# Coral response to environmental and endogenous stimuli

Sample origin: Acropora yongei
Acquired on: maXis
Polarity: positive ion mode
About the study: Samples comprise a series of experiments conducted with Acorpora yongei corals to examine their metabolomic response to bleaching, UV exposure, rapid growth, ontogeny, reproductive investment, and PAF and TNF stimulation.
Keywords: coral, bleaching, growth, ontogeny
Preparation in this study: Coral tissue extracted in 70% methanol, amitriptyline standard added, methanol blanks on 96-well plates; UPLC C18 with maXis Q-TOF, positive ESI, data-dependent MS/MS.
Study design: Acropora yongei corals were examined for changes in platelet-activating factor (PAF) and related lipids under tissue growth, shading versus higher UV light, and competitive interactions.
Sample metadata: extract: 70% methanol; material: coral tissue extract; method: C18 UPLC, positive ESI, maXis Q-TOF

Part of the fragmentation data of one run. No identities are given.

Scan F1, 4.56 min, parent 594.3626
104.1061 -> I=327
132.1012 -> I=190
178.1098 -> I=264
191.1015 -> I=80
353.0795 -> I=83
389.9189 -> I=89
408.7805 -> I=78
480.3095 -> I=81
481.2952 -> I=95
558.3398 -> I=251
576.3517 -> I=999
577.3572 -> I=433
578.3670 -> I=76
594.3649 -> I=420

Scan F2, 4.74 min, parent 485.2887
139.1126 -> I=723
227.1431 -> I=659
252.0625 -> I=659
254.1394 -> I=723
306.2229 -> I=733
337.2608 -> I=733
366.0533 -> I=691
398.0129 -> I=755
412.2890 -> I=680
423.2662 -> I=776
431.3100 -> I=744
443.2074 -> I=765
448.3232 -> I=946
483.2533 -> I=999

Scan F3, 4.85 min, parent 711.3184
230.1311 -> I=183
239.0958 -> I=210
362.2024 -> I=284
378.9120 -> I=257
381.1893 -> I=210
394.1826 -> I=214
538.9044 -> I=202
586.7322 -> I=295
599.1768 -> I=214
619.8314 -> I=187
692.4833 -> I=206
708.3683 -> I=187
709.3062 -> I=280
711.3220 -> I=999

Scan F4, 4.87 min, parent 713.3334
154.0859 -> I=162
251.1279 -> I=142
258.0757 -> I=149
275.1631 -> I=147
440.1163 -> I=136
443.4250 -> I=144
464.9952 -> I=144
470.2757 -> I=173
533.8824 -> I=157
556.0231 -> I=139
599.3619 -> I=183
710.3102 -> I=173
711.3228 -> I=314
713.3359 -> I=999

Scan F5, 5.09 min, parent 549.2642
125.0021 -> I=187
181.1222 -> I=187
184.0736 -> I=279
193.0240 -> I=193
220.0695 -> I=193
282.1061 -> I=184
336.8468 -> I=222
350.0126 -> I=231
391.1385 -> I=228
399.0380 -> I=175
442.1857 -> I=199
488.1327 -> I=175
547.2484 -> I=646
549.2640 -> I=999

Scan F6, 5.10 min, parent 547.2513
104.1124 -> I=61
198.9664 -> I=56
202.0465 -> I=55
251.0867 -> I=103
282.1118 -> I=109
349.2083 -> I=65
352.9633 -> I=59
371.1766 -> I=54
371.8440 -> I=66
376.9076 -> I=61
385.2013 -> I=141
411.1779 -> I=54
486.2168 -> I=55
547.2484 -> I=999

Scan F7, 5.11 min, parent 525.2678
105.0710 -> I=479
107.0860 -> I=247
129.0694 -> I=280
135.0796 -> I=999
137.0963 -> I=409
147.1135 -> I=295
155.0713 -> I=319
175.1066 -> I=268
177.0869 -> I=247
211.1298 -> I=379
279.1605 -> I=289
345.2080 -> I=262
346.2053 -> I=298
347.2232 -> I=373

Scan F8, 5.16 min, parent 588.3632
104.1068 -> I=272
184.0732 -> I=999
191.0545 -> I=160
225.1465 -> I=196
251.0981 -> I=183
331.2628 -> I=267
349.1152 -> I=203
405.3055 -> I=371
406.3042 -> I=173
420.9894 -> I=229
445.8459 -> I=186
467.5172 -> I=160
485.2605 -> I=173
570.7365 -> I=175

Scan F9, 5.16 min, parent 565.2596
184.0746 -> I=64
301.0829 -> I=49
327.1263 -> I=79
390.0601 -> I=50
393.1674 -> I=49
410.1575 -> I=50
427.1463 -> I=55
439.1559 -> I=999
440.1599 -> I=202
441.1731 -> I=454
442.1736 -> I=79
444.0492 -> I=53
547.2488 -> I=68
565.2610 -> I=139

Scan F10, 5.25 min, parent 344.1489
131.0020 -> I=402
147.0287 -> I=702
156.0360 -> I=714
159.1188 -> I=405
191.0312 -> I=300
201.0114 -> I=250
228.0548 -> I=329
233.0341 -> I=291
263.1229 -> I=999
264.1225 -> I=335
289.1460 -> I=242
307.2400 -> I=239
311.0658 -> I=364
344.1461 -> I=492

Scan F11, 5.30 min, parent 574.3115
99.0799 -> I=210
104.1058 -> I=564
105.1120 -> I=203
125.0021 -> I=197
131.0888 -> I=229
163.0747 -> I=213
166.0976 -> I=229
184.0738 -> I=999
256.0993 -> I=197
258.1270 -> I=258
284.9442 -> I=229
312.1164 -> I=377
409.2195 -> I=206
560.3649 -> I=213

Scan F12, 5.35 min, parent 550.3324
104.1083 -> I=999
132.1073 -> I=410
136.0638 -> I=446
155.0609 -> I=424
181.0857 -> I=453
186.0811 -> I=417
228.0588 -> I=417
231.0893 -> I=410
305.9547 -> I=446
312.1120 -> I=417
337.1573 -> I=424
352.2202 -> I=424
405.1555 -> I=410
548.3353 -> I=467
